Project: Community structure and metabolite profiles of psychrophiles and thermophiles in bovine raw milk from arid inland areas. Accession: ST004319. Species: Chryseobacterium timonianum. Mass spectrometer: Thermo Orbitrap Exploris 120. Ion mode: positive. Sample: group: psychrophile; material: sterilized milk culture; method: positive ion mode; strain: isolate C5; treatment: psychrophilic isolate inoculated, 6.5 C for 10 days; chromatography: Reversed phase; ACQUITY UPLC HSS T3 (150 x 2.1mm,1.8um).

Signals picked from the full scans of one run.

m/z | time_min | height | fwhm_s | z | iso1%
360.2940 | 4.85 | 8.4e4 | 2 | - | -
125.0964 | 4.86 | 1.4e5 | 3 | - | -
397.2131 | 4.86 | 1.1e5 | 2 | 1 | 23
247.1549 | 4.86 | 6.2e4 | 3 | - | -
269.1367 | 4.86 | 3.2e5 | 3 | 1 | 14
329.1692 | 4.86 | 2.4e5 | 2 | 1 | 25
257.1269 | 4.86 | 7.5e4 | 2 | - | -
113.0600 | 4.86 | 5.5e4 | 4 | - | -
178.1595 | 4.87 | 4.9e4 | 2 | - | -
274.2384 | 4.87 | 7.4e4 | 3 | - | -
221.1154 | 4.87 | 4.9e4 | 5 | - | -
234.1471 | 4.88 | 1.2e5 | 4 | 1 | 16
228.2328 | 4.90 | 6.7e4 | 3 | - | -
455.2559 | 4.90 | 5.0e4 | 6 | 1 | 32
315.1788 | 4.90 | 5.0e4 | 4 | - | -
433.3649 | 4.90 | 9.8e4 | 2 | - | -
415.2815 | 4.91 | 1.5e5 | 11 | - | -
275.1628 | 4.91 | 5.5e4 | 3 | - | -
159.1172 | 4.91 | 5.2e4 | 3 | - | -
346.3325 | 4.91 | 4.8e4 | 3 | - | -
130.0502 | 4.92 | 1.8e5 | 85 | - | -
439.2603 | 4.92 | 8.3e4 | 4 | - | -
651.2096 | 4.92 | 4.7e4 | 3 | - | -
270.2436 | 4.92 | 5.2e4 | 2 | - | -
397.1616 | 4.93 | 2.2e5 | 3 | 1 | 22
380.2629 | 4.93 | 3.2e5 | 3 | 1 | 25
684.3746 | 4.94 | 2.1e5 | 2 | 1 | 31
377.8199 | 4.94 | 2.3e5 | 3 | 2 | 54
437.2635 | 4.94 | 2.3e5 | 8 | 1 | 31
514.3901 | 4.94 | 9.0e4 | 3 | - | -
252.2157 | 4.94 | 7.0e4 | 2 | 3 | 53
186.1856 | 4.94 | 6.6e4 | 2 | - | -
913.5181 | 4.94 | 5.7e4 | 2 | 1 | 67
279.1083 | 4.94 | 5.2e4 | 2 | - | -
198.1858 | 4.95 | 2.6e5 | 2 | 1 | 11
180.1751 | 4.95 | 2.4e5 | 2 | 1 | 14
587.3957 | 4.95 | 2.1e5 | 2 | 1 | 42
733.4538 | 4.95 | 1.4e5 | 2 | 1 | 43
473.3639 | 4.95 | 1.4e5 | 5 | 1 | 37
245.1755 | 4.95 | 9.7e4 | 2 | - | -
208.1701 | 4.95 | 9.5e4 | 2 | - | -
414.3378 | 4.95 | 7.5e4 | 2 | - | -
181.1591 | 4.95 | 7.2e4 | 2 | - | -
339.1373 | 4.95 | 6.1e4 | 2 | - | -
601.4117 | 4.95 | 5.4e4 | 3 | - | -
288.2542 | 4.95 | 4.8e4 | 3 | - | -
895.5065 | 4.95 | 4.7e4 | 3 | 1 | 77
140.0685 | 4.95 | 2.1e5 | 14 | - | -
437.3426 | 4.95 | 1.3e5 | 3 | 1 | 38
644.4034 | 4.95 | 1.2e5 | 2 | 1 | 39
123.1172 | 4.95 | 6.2e4 | 3 | - | -
590.3831 | 4.95 | 6.1e4 | 2 | - | -
302.1969 | 4.95 | 6.1e4 | 3 | - | -
565.3900 | 4.96 | 6.2e4 | 2 | - | -
542.6756 | 4.96 | 6.1e4 | 1 | 3 | 73
546.3575 | 4.96 | 5.2e4 | 3 | 3 | 52
345.1168 | 4.96 | 5.1e4 | 3 | - | -
435.2288 | 4.97 | 1.3e5 | 3 | 1 | 32
295.2275 | 4.97 | 4.8e4 | 5 | - | -
453.2397 | 4.98 | 1.2e5 | 4 | 1 | 37
240.2328 | 4.98 | 5.5e4 | 2 | - | -
437.2447 | 4.99 | 2.1e5 | 7 | 1 | 35
300.2540 | 4.99 | 6.0e4 | 3 | - | -
471.2505 | 4.99 | 9.7e4 | 3 | 1 | 31
179.0420 | 4.99 | 5.4e4 | 3 | - | -
339.1577 | 5.00 | 8.5e4 | 3 | 1 | 24
109.1015 | 5.01 | 7.3e4 | 3 | - | -
353.1466 | 5.01 | 9.9e4 | 2 | 1 | 23
275.1628 | 5.01 | 8.3e4 | 3 | - | -
678.3880 | 5.02 | 2.8e5 | 3 | 1 | 45
144.1387 | 5.02 | 1.0e5 | 2 | - | -
207.1422 | 5.02 | 2.3e5 | 2 | 1 | 11
508.3441 | 5.02 | 5.0e4 | 2 | - | -
381.2371 | 5.03 | 3.5e5 | 4 | - | -
228.2692 | 5.04 | 7.2e4 | 2 | - | -
129.0702 | 5.04 | 5.1e4 | 5 | - | -
232.1914 | 5.05 | 8.8e4 | 2 | - | -
230.2121 | 5.05 | 6.3e4 | 2 | - | -
412.3221 | 5.05 | 5.3e4 | 2 | - | -
406.3537 | 5.06 | 8.7e4 | 3 | 1 | 31
478.3542 | 5.06 | 7.1e4 | 2 | 1 | 34
301.1191 | 5.06 | 6.1e4 | 2 | - | -
362.3276 | 5.06 | 4.1e5 | 2 | 1 | 22
301.1995 | 5.06 | 8.1e4 | 4 | - | -
461.0970 | 5.06 | 5.3e4 | 2 | - | -
359.2551 | 5.07 | 2.3e5 | 5 | 1 | 23
382.2406 | 5.07 | 6.9e4 | 4 | - | -
279.2173 | 5.07 | 5.5e4 | 4 | - | -
415.2339 | 5.07 | 6.3e4 | 3 | - | -
179.1435 | 5.07 | 5.5e4 | 4 | - | -
216.1600 | 5.08 | 9.0e4 | 3 | - | -
455.2558 | 5.08 | 8.0e4 | 3 | - | -
238.1421 | 5.08 | 8.0e4 | 3 | - | -
387.2632 | 5.10 | 5.3e4 | 2 | - | -
245.7339 | 5.10 | 4.8e4 | 6 | - | -
243.2073 | 5.10 | 4.8e4 | 3 | - | -
197.1542 | 5.10 | 4.7e4 | 6 | - | -
251.2013 | 5.10 | 4.4e5 | 2 | 1 | 19
269.2119 | 5.10 | 2.7e5 | 2 | 1 | 15
235.1312 | 5.10 | 1.8e5 | 3 | 1 | 12
195.1385 | 5.10 | 1.3e5 | 3 | 1 | 16
341.1946 | 5.10 | 7.6e4 | 2 | - | -
271.2752 | 5.10 | 5.3e4 | 2 | - | -
312.0642 | 5.11 | 7.1e4 | 2 | - | -
213.1491 | 5.11 | 5.3e4 | 4 | - | -
328.1642 | 5.12 | 1.5e5 | 2 | - | -
173.1653 | 5.12 | 5.5e4 | 2 | - | -
306.1821 | 5.12 | 7.0e4 | 2 | - | -
282.9810 | 5.12 | 5.1e4 | 3 | - | -
226.2537 | 5.13 | 1.2e5 | 2 | - | -
378.3225 | 5.13 | 3.3e5 | 4 | - | -
296.2570 | 5.13 | 1.7e5 | 3 | - | -
240.2329 | 5.13 | 9.6e4 | 3 | - | -
455.1651 | 5.13 | 7.2e4 | 2 | - | -
650.8083 | 5.13 | 6.8e4 | 3 | - | -
451.1702 | 5.14 | 2.9e5 | 3 | 1 | 16
411.1774 | 5.14 | 2.0e5 | 3 | 1 | 25
337.1994 | 5.14 | 8.4e4 | 3 | - | -
342.2435 | 5.14 | 5.5e4 | 3 | - | -
301.2859 | 5.14 | 3.9e5 | 2 | 1 | 18
299.1110 | 5.14 | 2.8e5 | 3 | 1 | 12
407.2592 | 5.14 | 6.8e4 | 6 | - | -
330.5013 | 5.14 | 6.1e4 | 3 | - | -
356.2783 | 5.15 | 7.6e4 | 3 | - | -
167.9990 | 5.15 | 7.5e4 | 46 | - | -
379.3256 | 5.15 | 7.2e4 | 4 | - | -
367.1371 | 5.15 | 5.0e4 | 2 | - | -
215.1260 | 5.15 | 5.9e4 | 4 | - | -
195.0657 | 5.16 | 3.0e5 | 4 | 1 | 15
109.0226 | 5.16 | 2.1e5 | 53 | - | -
394.2880 | 5.16 | 5.5e4 | 9 | - | -
451.3313 | 5.16 | 2.1e5 | 2 | 1 | 21
195.9940 | 5.16 | 1.7e5 | 94 | - | -
133.0287 | 5.16 | 6.1e4 | 4 | - | -
384.3097 | 5.17 | 2.1e5 | 3 | 1 | 25
406.3538 | 5.17 | 1.7e5 | 3 | - | -
118.5279 | 5.17 | 1.0e5 | 60 | - | -
242.2487 | 5.17 | 5.6e4 | 2 | - | -
474.3675 | 5.17 | 4.7e4 | 2 | - | -
240.1965 | 5.17 | 1.0e5 | 3 | - | -
394.2083 | 5.17 | 6.1e4 | 2 | - | -
371.2052 | 5.17 | 5.8e4 | 2 | - | -
377.1815 | 5.17 | 5.4e4 | 2 | - | -
437.3429 | 5.17 | 5.1e4 | 3 | - | -
399.1635 | 5.18 | 2.6e5 | 2 | 1 | 17
471.2503 | 5.18 | 2.2e5 | 2 | 1 | 25
258.2070 | 5.18 | 6.5e4 | 2 | - | -
186.2221 | 5.18 | 2.4e5 | 3 | 1 | 15
582.3276 | 5.18 | 8.5e4 | 2 | 1 | 31
112.5199 | 5.18 | 6.3e4 | 6 | - | -
360.2332 | 5.19 | 1.2e5 | 2 | - | -
196.0872 | 5.19 | 4.8e4 | 2 | - | -
325.0610 | 5.19 | 4.1e5 | 2 | 1 | 15
347.0430 | 5.19 | 2.8e5 | 2 | 1 | 15
560.3459 | 5.19 | 2.3e5 | 2 | 1 | 29
421.2496 | 5.19 | 1.9e5 | 3 | 1 | 32
300.2178 | 5.19 | 1.4e5 | 2 | - | -
361.2365 | 5.19 | 7.1e4 | 3 | - | -
285.2545 | 5.19 | 6.4e4 | 2 | - | -
224.0924 | 5.20 | 1.7e5 | 4 | 1 | 16
354.2261 | 5.20 | 1.6e5 | 2 | 1 | 27
163.1122 | 5.20 | 1.3e5 | 3 | - | -
307.2366 | 5.20 | 4.9e4 | 2 | - | -
288.2555 | 5.20 | 3.8e5 | 3 | 1 | 18
434.2447 | 5.20 | 1.2e5 | 2 | 1 | 29
288.2692 | 5.21 | 9.8e4 | 2 | - | -
392.3378 | 5.21 | 7.7e4 | 2 | - | -
288.1756 | 5.22 | 1.7e5 | 2 | 1 | 29
362.2601 | 5.22 | 5.4e4 | 4 | 3 | 80
298.1998 | 5.22 | 1.1e5 | 3 | - | -
100.0139 | 5.22 | 5.1e4 | 9 | - | -
280.1898 | 5.22 | 4.7e4 | 4 | - | -
391.8357 | 5.23 | 9.6e4 | 3 | - | -
254.2485 | 5.23 | 9.2e4 | 3 | - | -
354.2661 | 5.23 | 8.2e4 | 5 | - | -
307.0972 | 5.23 | 7.3e4 | 2 | - | -
367.0758 | 5.23 | 6.3e4 | 2 | - | -
200.2015 | 5.23 | 5.8e4 | 4 | - | -
283.2751 | 5.23 | 5.6e4 | 3 | - | -
235.1334 | 5.24 | 1.0e5 | 3 | - | -
291.1084 | 5.24 | 7.8e4 | 2 | - | -
435.2290 | 5.24 | 5.3e4 | 3 | - | -
313.0904 | 5.24 | 2.2e5 | 2 | - | -
270.2070 | 5.24 | 5.9e4 | 3 | - | -
423.2901 | 5.25 | 1.1e5 | 2 | - | -
365.2784 | 5.25 | 4.1e5 | 3 | 1 | 28
213.1467 | 5.25 | 1.0e5 | 6 | - | -
279.1785 | 5.25 | 4.5e5 | 2 | 1 | 17
260.2590 | 5.25 | 7.2e4 | 2 | - | -
425.1973 | 5.25 | 5.9e4 | 2 | - | -
152.9953 | 5.25 | 5.0e4 | 56 | - | -
119.0139 | 5.26 | 1.8e5 | 68 | - | -
313.1802 | 5.26 | 5.4e4 | 3 | - | -
537.1673 | 5.26 | 5.0e4 | 11 | - | -
332.3170 | 5.27 | 2.6e5 | 3 | 1 | 22
163.0758 | 5.27 | 7.1e4 | 5 | - | -
331.1912 | 5.27 | 6.7e4 | 5 | - | -
428.3381 | 5.27 | 5.3e4 | 2 | - | -
261.1105 | 5.27 | 4.3e5 | 3 | 1 | 16
200.2378 | 5.27 | 2.0e5 | 4 | 1 | 15
